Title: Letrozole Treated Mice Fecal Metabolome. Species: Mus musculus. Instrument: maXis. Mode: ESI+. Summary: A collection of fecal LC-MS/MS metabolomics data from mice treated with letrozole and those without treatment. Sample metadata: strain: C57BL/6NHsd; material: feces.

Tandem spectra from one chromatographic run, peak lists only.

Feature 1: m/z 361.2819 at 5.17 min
79.0600 (4), 105.0291 (100), 105.0658 (4), 106.0327 (9), 123.0427 (3), 134.9873 (4), 137.1263 (3), 145.0614 (4), 147.1164 (5), 151.0694 (4), 159.0764 (3), 161.0887 (4), 161.1289 (3), 163.0721 (64), 163.1184 (3), 164.0758 (11), 168.0916 (4), 175.0784 (3), 178.0309 (3), 183.1140 (5), 203.1061 (3), 216.9691 (3), 255.0924 (3), 271.1235 (3), 271.1622 (3), 303.1373 (4), 314.2057 (3), 359.2109 (3)

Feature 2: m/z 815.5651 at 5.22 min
159.1136 (3), 319.2378 (2), 325.2499 (2), 335.2361 (6), 336.2403 (2), 337.2505 (12), 338.2516 (3), 343.2611 (8), 353.2452 (25), 354.2499 (6), 355.2606 (99), 356.2643 (22), 357.2673 (2), 371.2564 (19), 372.2589 (6), 373.2718 (100), 374.2745 (23), 375.2791 (2), 389.2676 (18), 390.2685 (5), 391.2823 (31), 392.2867 (6)

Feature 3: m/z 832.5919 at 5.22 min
335.2326 (4), 337.2493 (6), 343.2640 (5), 344.2661 (2), 353.2433 (20), 354.2519 (6), 355.2614 (72), 356.2659 (17), 371.2566 (20), 372.2594 (6), 373.2709 (100), 374.2750 (26), 389.2657 (35), 390.2720 (8), 391.2815 (39), 392.2876 (9), 407.2748 (4), 424.3039 (12), 425.3048 (3), 426.3201 (47), 427.3221 (7), 429.2610 (36), 430.2623 (6), 431.2737 (16), 621.3839 (2), 631.4068 (3), 632.4088 (12), 632.9091 (3)

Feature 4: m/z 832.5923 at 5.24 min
109.0970 (4), 309.2368 (7), 335.2374 (9), 337.0969 (5), 337.2488 (14), 341.1854 (5), 353.2462 (12), 354.2488 (6), 355.2618 (89), 355.3120 (7), 356.2670 (14), 371.2577 (27), 372.2642 (8), 373.2710 (100), 374.2767 (30), 389.2671 (42), 390.2712 (11), 391.2811 (63), 392.2860 (12), 424.3043 (16), 426.3195 (68), 427.3217 (14), 429.2596 (26), 431.2755 (32), 450.2216 (5), 624.9245 (5), 632.4119 (20), 799.5732 (5)

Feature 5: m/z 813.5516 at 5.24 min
159.1144 (2), 181.1186 (3), 207.1325 (3), 213.1591 (3), 241.1936 (3), 319.2397 (2), 335.2368 (3), 337.2541 (12), 338.2549 (3), 343.2586 (5), 353.2463 (21), 354.2480 (3), 355.2611 (100), 356.2674 (16), 357.2690 (3), 371.2544 (14), 372.2600 (4), 373.2718 (81), 374.2754 (7), 389.2682 (14), 390.2686 (8), 391.2831 (25), 392.2901 (2), 405.1712 (3)

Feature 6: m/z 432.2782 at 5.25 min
79.0487 (24), 109.0959 (29), 134.0199 (50), 135.0670 (25), 159.1172 (56), 161.1313 (39), 172.0494 (27), 173.0636 (37), 173.1291 (25), 202.0559 (24), 206.1094 (35), 213.1682 (26), 219.0083 (26), 245.1181 (30), 249.1063 (28), 255.2178 (27), 272.2147 (36), 287.1163 (34), 317.1800 (35), 335.1867 (70), 343.2556 (32), 353.1964 (68), 355.2594 (26), 402.2707 (27), 413.2602 (39), 413.3058 (28), 430.2552 (27), 432.2797 (100)

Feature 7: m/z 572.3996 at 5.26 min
103.0713 (14), 105.0273 (7), 131.0661 (100), 155.0919 (8), 173.1341 (7), 175.1443 (9), 189.1109 (9), 191.1756 (11), 226.0492 (7), 231.1059 (8), 233.0703 (7), 247.0215 (7), 261.1078 (11), 272.1473 (8), 273.1105 (7), 316.1985 (11), 317.2191 (8), 337.1004 (18), 337.2243 (8), 355.2585 (14), 365.1366 (45), 400.2655 (7), 415.1799 (7), 422.2375 (9), 468.1713 (7), 471.3501 (8), 492.1681 (7), 525.2955 (7)

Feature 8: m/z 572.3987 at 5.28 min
103.0714 (16), 105.0647 (3), 113.1130 (4), 115.0667 (4), 117.0849 (9), 131.0663 (100), 161.0904 (5), 161.1262 (3), 168.0985 (3), 175.1306 (7), 180.1118 (3), 189.1060 (7), 195.0253 (5), 220.1714 (4), 233.0749 (4), 247.1559 (4), 273.1261 (4), 297.2330 (4), 310.1104 (3), 335.1866 (8), 337.1019 (5), 345.1761 (5), 355.2632 (9), 365.1333 (10), 373.2527 (3), 455.1225 (3), 466.2433 (3), 505.3347 (5)

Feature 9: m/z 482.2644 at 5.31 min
124.1058 (10), 158.0930 (74), 160.0772 (11), 169.1314 (41), 175.1072 (10), 176.1048 (100), 188.1413 (58), 189.1432 (10), 197.1308 (11), 221.1242 (14), 222.9158 (10), 224.1714 (10), 243.1574 (12), 245.1609 (34), 279.1643 (17), 289.1862 (53), 317.1872 (16), 323.0529 (10), 337.1005 (10), 338.1040 (10), 350.1808 (12), 365.1671 (10), 383.2139 (14), 401.2299 (10), 429.2440 (12), 445.2230 (19), 462.3267 (11), 465.2485 (11)

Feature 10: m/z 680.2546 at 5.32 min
243.0952 (3), 337.1027 (55), 338.1056 (13), 365.1335 (100), 366.1385 (21), 367.1402 (3)

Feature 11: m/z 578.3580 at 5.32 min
146.0407 (2), 169.0415 (3), 181.1040 (3), 224.1317 (3), 240.0988 (3), 240.1450 (3), 261.1059 (3), 273.1152 (3), 337.1049 (9), 338.1036 (3), 365.1320 (3), 371.2348 (4), 378.2009 (3), 406.2085 (2), 413.2635 (5), 426.0612 (3), 447.3153 (3), 454.2431 (3), 470.0797 (3), 485.1956 (3), 505.3328 (100), 505.4073 (3), 506.3398 (32), 507.3427 (3), 508.3488 (3), 521.2839 (3), 562.0233 (3), 578.3580 (73)

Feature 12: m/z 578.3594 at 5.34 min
110.0671 (5), 121.0953 (5), 144.0419 (7), 173.0868 (5), 177.1021 (5), 191.1620 (4), 227.1798 (5), 230.1537 (4), 240.0912 (5), 275.2019 (4), 289.1961 (4), 294.1131 (5), 297.1018 (5), 297.1610 (5), 317.1914 (5), 337.1030 (19), 338.1140 (7), 346.1720 (4), 355.2556 (7), 365.1272 (12), 431.2274 (6), 465.2515 (5), 505.3326 (100), 506.3370 (27), 509.7573 (5), 575.3420 (8), 576.3320 (7), 578.3588 (72)

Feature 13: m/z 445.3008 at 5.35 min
81.0643 (7), 105.0279 (4), 106.0346 (4), 112.9026 (10), 136.0795 (5), 145.0961 (8), 153.0985 (6), 173.1212 (5), 187.1069 (4), 188.0715 (4), 197.0074 (4), 201.1557 (6), 204.1390 (5), 211.1451 (5), 245.1890 (4), 253.1891 (6), 255.2107 (4), 306.1758 (5), 309.1422 (4), 315.0839 (6), 339.2362 (4), 353.2481 (6), 379.0218 (4), 427.2448 (36), 428.2402 (10), 428.3015 (4), 429.2440 (6), 445.3020 (100)

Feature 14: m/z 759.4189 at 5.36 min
337.1013 (10), 338.1069 (3), 351.2199 (5), 353.2264 (5), 399.2060 (2), 427.2581 (2), 442.2083 (3), 445.2372 (7), 445.3008 (100), 445.5403 (3), 446.2393 (3), 446.3020 (29), 447.3172 (4), 451.2184 (2)

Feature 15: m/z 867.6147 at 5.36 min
127.0710 (8), 177.0502 (7), 209.0706 (7), 229.1504 (7), 248.0879 (8), 273.1157 (7), 318.0157 (7), 389.2655 (9), 393.3178 (8), 403.2048 (8), 407.2701 (7), 416.0868 (7), 416.1192 (8), 421.2165 (8), 429.2578 (10), 445.2235 (14), 445.2623 (11), 445.3048 (100), 446.3219 (22), 479.2203 (8), 493.7230 (8), 525.1291 (10), 580.8064 (9), 633.2056 (8), 650.4027 (7), 680.9698 (9), 783.4182 (8), 850.4548 (7)

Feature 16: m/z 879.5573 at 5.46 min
131.0441 (8), 177.0524 (7), 232.1261 (7), 355.2609 (9), 357.2699 (13), 373.2746 (26), 378.1176 (6), 381.3062 (6), 389.2616 (7), 426.3242 (8), 429.2583 (100), 430.2690 (33), 431.2763 (16), 447.2746 (8), 448.2667 (8), 449.2953 (18), 452.2088 (7), 472.2260 (7), 473.2279 (7), 473.2856 (81), 474.2888 (42), 485.2123 (7), 491.0356 (7), 505.1702 (6), 522.1492 (6), 565.1555 (7), 586.2786 (6), 835.5264 (8)

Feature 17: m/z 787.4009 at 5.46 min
133.0577 (5), 172.1562 (5), 263.1361 (10), 301.2077 (15), 319.2213 (11), 332.2379 (5), 333.0674 (5), 337.1031 (100), 337.2309 (8), 338.1033 (17), 339.1049 (8), 339.1783 (5), 362.2010 (5), 371.0747 (5), 373.2711 (13), 378.2261 (5), 381.3038 (13), 383.2146 (4), 385.2101 (7), 417.1774 (5), 425.2417 (8), 435.0974 (4), 445.2664 (8), 463.2616 (5), 637.2378 (4), 692.4007 (5), 733.2659 (5), 785.4030 (5)

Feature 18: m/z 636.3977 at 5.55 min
81.0651 (3), 112.0714 (3), 202.0999 (3), 207.0961 (4), 209.0786 (3), 209.0989 (3), 209.1570 (3), 273.0650 (3), 296.1510 (3), 308.1845 (3), 309.0569 (3), 321.2118 (3), 323.1446 (4), 337.1065 (6), 337.1490 (3), 357.1964 (3), 374.1361 (3), 424.2878 (3), 434.1731 (3), 460.3152 (4), 469.3181 (3), 505.3347 (4), 563.3754 (49), 564.3759 (17), 601.3595 (3), 616.4096 (3), 634.2719 (3), 636.4012 (100)

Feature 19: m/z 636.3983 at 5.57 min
149.0568 (3), 157.0743 (3), 157.0970 (3), 173.1427 (3), 180.1059 (3), 246.0328 (3), 247.0400 (3), 249.2239 (3), 261.1534 (3), 285.0642 (3), 321.2030 (3), 323.2229 (5), 337.1005 (6), 338.0982 (3), 350.1587 (5), 367.1514 (4), 377.2176 (3), 378.2456 (3), 402.2515 (3), 467.2246 (3), 503.3296 (3), 557.6423 (4), 563.3745 (44), 564.3821 (13), 565.3781 (6), 597.2818 (3), 616.4018 (3), 636.3971 (100)

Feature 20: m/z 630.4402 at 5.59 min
103.0700 (11), 117.0923 (5), 131.0661 (100), 132.0691 (13), 175.1330 (5), 189.1101 (6), 206.1132 (5), 229.1610 (5), 230.1627 (4), 247.1551 (6), 253.1400 (6), 277.2109 (6), 303.6951 (5), 305.1900 (6), 313.1599 (5), 317.1965 (6), 319.1840 (16), 331.1700 (5), 337.0924 (8), 345.6734 (4), 366.1345 (8), 371.1118 (5), 417.1623 (5), 445.2333 (5), 561.9875 (5), 563.3821 (7), 574.2931 (5), 627.3979 (7)

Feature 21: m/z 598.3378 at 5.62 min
95.0757 (2), 124.0712 (4), 126.0857 (3), 162.0517 (10), 180.0980 (100), 181.1013 (18), 190.0466 (6), 208.0614 (6), 301.2174 (3), 303.1670 (15), 304.1703 (7), 305.1790 (6), 328.1945 (2), 337.1025 (4), 345.1761 (4), 365.1334 (2), 399.1222 (2), 433.2643 (2), 470.2658 (8), 472.2590 (2)

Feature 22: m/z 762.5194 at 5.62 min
125.0865 (9), 131.0653 (36), 133.1077 (10), 149.0565 (9), 164.1045 (10), 180.1033 (9), 209.0583 (9), 221.1487 (17), 259.1365 (11), 357.2716 (31), 369.1926 (13), 370.2102 (9), 370.2523 (9), 387.2040 (35), 436.2928 (9), 445.2256 (53), 447.3175 (100), 448.3181 (22), 456.1963 (8), 491.2757 (8), 517.0938 (8), 518.2922 (9), 523.2025 (10), 571.2521 (11), 633.1499 (9), 667.7251 (9), 684.2213 (10), 709.3308 (10)

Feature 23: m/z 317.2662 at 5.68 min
91.0493 (7), 93.0651 (19), 94.0651 (6), 95.0816 (35), 105.0290 (91), 105.0654 (19), 106.0315 (10), 107.0830 (13), 109.0966 (11), 111.0763 (7), 119.0808 (11), 133.0986 (10), 135.1138 (16), 138.0881 (15), 147.1128 (5), 149.0559 (100), 150.0596 (12), 159.0385 (7), 162.0902 (6), 170.0343 (6), 180.0984 (37), 188.0344 (6), 202.0893 (9), 204.0311 (7), 224.0540 (19), 226.0896 (6), 242.0663 (12), 258.0647 (6)

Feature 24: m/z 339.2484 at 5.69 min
105.0289 (10), 107.0769 (8), 107.0967 (5), 108.0748 (6), 119.0823 (5), 120.0770 (23), 121.0819 (8), 126.0857 (7), 127.0194 (7), 138.0840 (6), 163.0639 (5), 174.0495 (7), 180.0975 (100), 181.1023 (10), 206.0439 (30), 207.0444 (8), 210.0401 (5), 224.0561 (60), 225.0648 (14), 230.0687 (5), 241.0542 (5), 242.0675 (67), 245.1241 (6), 246.0114 (7), 258.0619 (9), 287.1490 (5), 289.1194 (5), 333.1742 (7)

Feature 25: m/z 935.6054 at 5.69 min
202.0810 (3), 315.1657 (18), 316.1717 (5), 325.1455 (2), 327.1640 (12), 328.1695 (2), 617.3305 (28), 618.3341 (15), 619.3441 (100), 620.3463 (44), 621.3498 (12), 637.3446 (8)

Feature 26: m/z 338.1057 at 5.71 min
82.8959 (6), 112.0815 (7), 120.0779 (10), 121.1186 (6), 124.0733 (7), 128.9795 (6), 138.0868 (18), 150.1058 (8), 176.9009 (5), 180.0985 (100), 181.1005 (7), 184.0827 (7), 204.0267 (8), 206.0455 (52), 207.0480 (7), 214.1550 (6), 224.0583 (27), 235.1242 (6), 240.0539 (14), 242.0647 (35), 243.0758 (13), 258.0634 (16), 259.0742 (7), 297.1578 (6), 306.1523 (6), 329.1095 (7), 331.1342 (9), 338.1089 (7)

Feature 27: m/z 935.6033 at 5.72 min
137.0901 (4), 177.1117 (4), 180.0974 (4), 188.1171 (3), 295.1802 (3), 313.1584 (4), 315.1167 (3), 315.1700 (16), 316.1651 (5), 325.1482 (4), 327.1628 (10), 337.1015 (6), 352.2076 (3), 438.1967 (3), 443.2796 (6), 515.3388 (4), 553.2775 (3), 614.7738 (3), 617.3275 (31), 618.3301 (17), 619.3420 (100), 620.3473 (42), 621.3634 (7), 631.4107 (5), 636.3024 (4), 637.3472 (11), 687.7528 (4), 806.7682 (3)

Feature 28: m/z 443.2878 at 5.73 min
102.0841 (5), 124.1056 (6), 133.0979 (7), 134.0989 (5), 145.0990 (6), 149.1328 (5), 161.1307 (5), 162.9785 (5), 173.1305 (5), 185.0910 (5), 186.1359 (7), 199.1454 (7), 207.1310 (6), 213.1586 (5), 221.1461 (10), 238.1583 (6), 241.0060 (5), 241.1947 (5), 255.2106 (8), 270.1430 (5), 273.2053 (5), 281.1899 (5), 330.2148 (5), 337.2570 (5), 369.2924 (6), 370.2749 (8), 370.3387 (5), 443.2862 (100)

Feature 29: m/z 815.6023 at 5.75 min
135.1138 (4), 221.1489 (4), 247.1655 (4), 263.1962 (6), 309.2551 (7), 327.2306 (4), 327.2664 (23), 337.2482 (26), 338.2565 (4), 339.2611 (7), 355.2607 (49), 356.2630 (16), 357.2777 (100), 358.2780 (24), 359.2885 (6), 369.2766 (90), 370.2821 (21), 371.2825 (4), 373.2710 (71), 374.2759 (21), 375.2805 (8), 387.2872 (77), 388.2916 (13), 389.2666 (4), 389.2942 (6), 391.2855 (36), 392.2857 (15), 413.2604 (7)

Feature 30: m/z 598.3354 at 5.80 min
106.0627 (3), 143.0959 (3), 145.0986 (3), 159.1142 (5), 162.0518 (100), 163.0555 (5), 163.0738 (4), 180.0978 (50), 181.1000 (4), 190.0476 (26), 191.0500 (11), 199.1457 (7), 208.0584 (25), 209.0599 (8), 281.1434 (3), 303.1635 (6), 305.1942 (3), 310.2660 (7), 337.1062 (6), 338.1108 (3), 355.1408 (3), 355.2624 (13), 411.2477 (3), 413.2639 (6), 423.2126 (3), 447.2431 (4), 595.3304 (3), 596.3729 (5)

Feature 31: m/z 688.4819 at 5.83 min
103.0719 (9), 117.0841 (18), 131.0652 (100), 132.0715 (10), 147.0768 (10), 149.0592 (24), 171.0960 (9), 175.1334 (11), 189.1099 (32), 243.1769 (9), 247.1447 (8), 253.1852 (9), 294.1296 (9), 295.1570 (9), 309.2289 (14), 315.1258 (9), 320.1388 (9), 337.2275 (40), 355.2368 (22), 357.2675 (25), 365.1288 (10), 379.2491 (14), 381.3111 (9), 408.1899 (13), 431.2504 (11), 493.7503 (9), 498.2408 (9), 642.3049 (10)

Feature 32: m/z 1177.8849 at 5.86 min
169.1180 (3), 230.1987 (2), 246.1511 (2), 309.1974 (2), 335.2466 (2), 337.2396 (7), 357.2777 (100), 358.2788 (31), 359.2144 (3), 359.2845 (8), 375.2419 (2), 375.2870 (83), 376.2896 (27), 377.2899 (6), 393.2921 (5), 435.2028 (2), 473.1472 (7), 478.2499 (2), 715.0826 (2), 749.5667 (16), 750.5735 (7), 751.5765 (3), 767.5786 (3), 771.4895 (2), 787.3929 (8), 805.7015 (3), 842.9492 (2), 860.2898 (2)

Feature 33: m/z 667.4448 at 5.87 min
124.0728 (3), 131.0763 (2), 175.1484 (2), 195.0618 (2), 261.2105 (2), 277.1707 (3), 299.1985 (3), 335.1932 (11), 336.1963 (5), 337.1086 (6), 337.2314 (8), 351.2098 (10), 352.1337 (3), 353.0677 (3), 353.1983 (73), 354.2021 (10), 355.2025 (4), 355.2327 (6), 355.2815 (3), 357.2310 (3), 357.2812 (3), 371.2083 (100), 372.2128 (15), 373.2200 (6), 384.1570 (2), 401.9675 (2), 453.1776 (3), 490.3119 (2)

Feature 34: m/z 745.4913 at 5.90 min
184.0671 (6), 281.0504 (5), 317.2552 (5), 319.2257 (4), 325.0990 (5), 335.1841 (6), 337.2352 (9), 339.2649 (7), 351.2159 (5), 353.1986 (87), 354.1287 (5), 354.2060 (12), 357.1633 (5), 357.2404 (5), 357.2724 (12), 358.2823 (8), 366.1400 (6), 371.2078 (100), 372.2137 (26), 373.2097 (8), 389.1752 (5), 399.2458 (4), 413.2315 (7), 446.1487 (5), 477.2246 (5), 531.2482 (6), 743.3286 (5), 743.4671 (6)

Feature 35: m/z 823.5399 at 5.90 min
173.1264 (4), 189.8846 (4), 229.1573 (4), 337.2454 (5), 357.2742 (18), 397.3082 (7), 411.2851 (6), 413.3350 (4), 429.2343 (7), 431.2450 (10), 433.2880 (5), 433.8012 (5), 435.2594 (5), 449.2478 (7), 452.2367 (4), 467.2663 (8), 493.3313 (5), 500.1863 (4), 507.3072 (6), 511.3696 (4), 612.2064 (4), 664.9203 (5), 747.4893 (4), 805.5278 (15), 806.5316 (9), 820.5302 (4), 821.5096 (8), 823.5377 (100)

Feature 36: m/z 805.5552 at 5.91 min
413.2639 (100), 414.2677 (27), 415.2772 (14), 416.2799 (2), 431.2755 (6), 805.5444 (2)

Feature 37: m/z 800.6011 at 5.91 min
309.2552 (5), 337.2510 (2), 355.2608 (12), 356.2662 (4), 357.2745 (2), 373.2714 (37), 374.2751 (9), 391.2819 (71), 392.2858 (20), 393.2863 (3), 408.3084 (3), 413.2638 (100), 414.2679 (16), 431.2748 (6), 605.3929 (2), 605.8978 (3)

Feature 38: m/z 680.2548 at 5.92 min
337.1025 (45), 338.1075 (8), 365.1342 (100), 366.1359 (25), 367.1416 (4)

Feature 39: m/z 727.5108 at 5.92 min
335.1842 (3), 335.2168 (4), 337.1026 (100), 337.2320 (77), 338.1055 (21), 338.2365 (16), 339.2466 (9), 355.2277 (3), 413.2650 (4)

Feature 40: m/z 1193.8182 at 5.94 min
413.2638 (100), 414.2673 (23), 415.2697 (4), 431.2733 (5), 803.5408 (93), 804.5433 (51), 805.5485 (14), 806.5423 (3)

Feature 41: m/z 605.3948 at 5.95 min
291.1991 (3), 309.2552 (17), 310.2587 (6), 337.1004 (10), 337.2491 (4), 355.2612 (31), 356.2733 (6), 357.2729 (8), 373.2738 (19), 374.2795 (9), 391.2791 (15), 392.2487 (14), 392.2906 (4), 392.7515 (7), 401.2512 (28), 401.7538 (13), 402.2547 (6), 402.7473 (5), 403.2522 (4), 410.2546 (100), 410.7572 (50), 411.2561 (11), 412.2594 (6), 419.2572 (7), 597.3998 (4), 603.3145 (5), 603.3712 (3), 605.3920 (65)

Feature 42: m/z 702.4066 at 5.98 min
116.0670 (3), 158.1131 (2), 163.0721 (6), 199.1772 (3), 229.1535 (4), 287.1726 (6), 315.1658 (3), 333.1786 (100), 334.1805 (21), 361.1755 (3), 402.2326 (4), 446.2621 (5), 474.2554 (16), 475.2639 (2), 587.3420 (7)

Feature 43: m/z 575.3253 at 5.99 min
116.0676 (2), 124.1126 (5), 149.0572 (4), 158.0914 (7), 159.1056 (2), 171.0767 (2), 172.1113 (8), 206.0948 (9), 229.1526 (8), 271.1779 (100), 272.1777 (15), 273.1811 (3), 299.1731 (41), 300.1746 (9), 319.1806 (19), 320.1833 (8), 321.1789 (3), 337.1007 (7), 347.1800 (8), 365.1323 (13), 366.1364 (5), 412.2615 (7), 413.2635 (3)

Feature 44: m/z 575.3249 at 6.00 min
116.0659 (3), 124.1079 (9), 158.0926 (8), 172.1130 (10), 206.0962 (4), 229.1498 (7), 230.1528 (3), 271.1774 (100), 272.1809 (20), 273.1867 (2), 299.1736 (33), 300.1755 (7), 319.1787 (20), 320.1862 (3), 337.0999 (5), 345.1575 (2), 347.1773 (5), 348.1848 (2), 365.1361 (7), 412.2586 (6)

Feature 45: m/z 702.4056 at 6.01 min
99.0730 (2), 163.0724 (20), 166.0928 (2), 171.1343 (2), 215.1350 (3), 221.1231 (3), 287.1714 (4), 315.1677 (3), 333.1799 (100), 334.1793 (14), 335.1841 (4), 337.0972 (2), 343.1502 (3), 365.1334 (8), 378.8510 (3), 402.2411 (4), 408.0708 (2), 412.2215 (2), 419.3007 (3), 430.2243 (4), 446.2623 (8), 474.2606 (12), 475.2610 (6), 496.7776 (2), 587.3443 (6), 588.3508 (3), 700.3765 (3), 700.4313 (5)

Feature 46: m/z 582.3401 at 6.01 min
116.0872 (5), 141.1202 (5), 146.0562 (100), 147.0580 (6), 147.1169 (14), 162.0510 (21), 169.0948 (6), 174.0506 (65), 175.0546 (10), 189.1185 (5), 190.0467 (13), 192.0631 (44), 193.0683 (7), 193.1207 (6), 203.0688 (5), 208.0567 (16), 215.1431 (6), 237.1096 (5), 245.1504 (5), 261.1609 (5), 265.1403 (6), 299.1958 (5), 322.2080 (5), 337.0996 (29), 337.2527 (8), 355.2533 (6), 357.2794 (6), 365.1158 (5)

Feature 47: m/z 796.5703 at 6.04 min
325.2520 (3), 355.2603 (5), 371.2557 (31), 372.2573 (8), 373.2677 (8), 389.2672 (30), 390.2711 (6), 391.2779 (5), 406.2936 (9), 407.2923 (3), 408.3084 (2), 411.2481 (100), 412.2515 (18), 413.2588 (3), 429.2599 (3)

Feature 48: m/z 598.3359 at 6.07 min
145.0962 (3), 146.0556 (5), 147.1127 (4), 162.0515 (100), 163.0553 (11), 190.0468 (51), 191.0514 (5), 208.0572 (61), 209.0606 (8), 245.1526 (5), 337.2498 (3), 355.2612 (45), 356.2642 (11)

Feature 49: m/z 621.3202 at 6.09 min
146.0543 (2), 149.0556 (3), 163.0733 (3), 165.0904 (2), 168.0539 (3), 180.0075 (2), 189.1270 (2), 190.0424 (3), 230.0401 (100), 231.0437 (13), 248.0505 (3), 266.0275 (3), 279.0775 (2), 305.1533 (2), 307.1528 (2), 337.1033 (10), 355.2432 (2), 365.1303 (8), 413.2632 (33), 414.2701 (8), 415.2652 (2), 431.2775 (6), 445.2204 (3), 447.2394 (2), 485.0675 (2), 551.2015 (2), 618.4152 (3), 621.3218 (31)

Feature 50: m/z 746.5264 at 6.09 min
97.0614 (6), 107.0809 (9), 117.0860 (6), 117.1155 (8), 118.0911 (6), 119.0813 (14), 131.0671 (100), 132.0678 (7), 135.0793 (13), 135.0952 (9), 147.0615 (6), 175.1281 (13), 187.1012 (5), 189.1067 (8), 233.1724 (6), 247.1505 (6), 253.2490 (5), 323.3217 (5), 335.2166 (9), 337.1037 (8), 365.1378 (5), 371.2770 (6), 411.2499 (5), 413.2866 (6), 415.2105 (18), 416.2126 (5), 437.1935 (35), 627.4147 (5)

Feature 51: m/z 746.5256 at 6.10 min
117.0876 (17), 119.0829 (11), 131.0664 (100), 142.0427 (3), 149.0784 (3), 164.9179 (4), 175.1292 (11), 189.1078 (7), 207.1207 (4), 233.1685 (7), 247.1503 (5), 277.2153 (4), 306.1968 (5), 328.2042 (3), 335.2245 (4), 336.2205 (4), 337.0994 (4), 371.2604 (4), 374.2200 (3), 411.2466 (5), 413.2633 (5), 415.2063 (9), 416.2210 (4), 430.2588 (5), 437.1929 (14), 447.2570 (3), 743.3557 (4), 746.5256 (13)
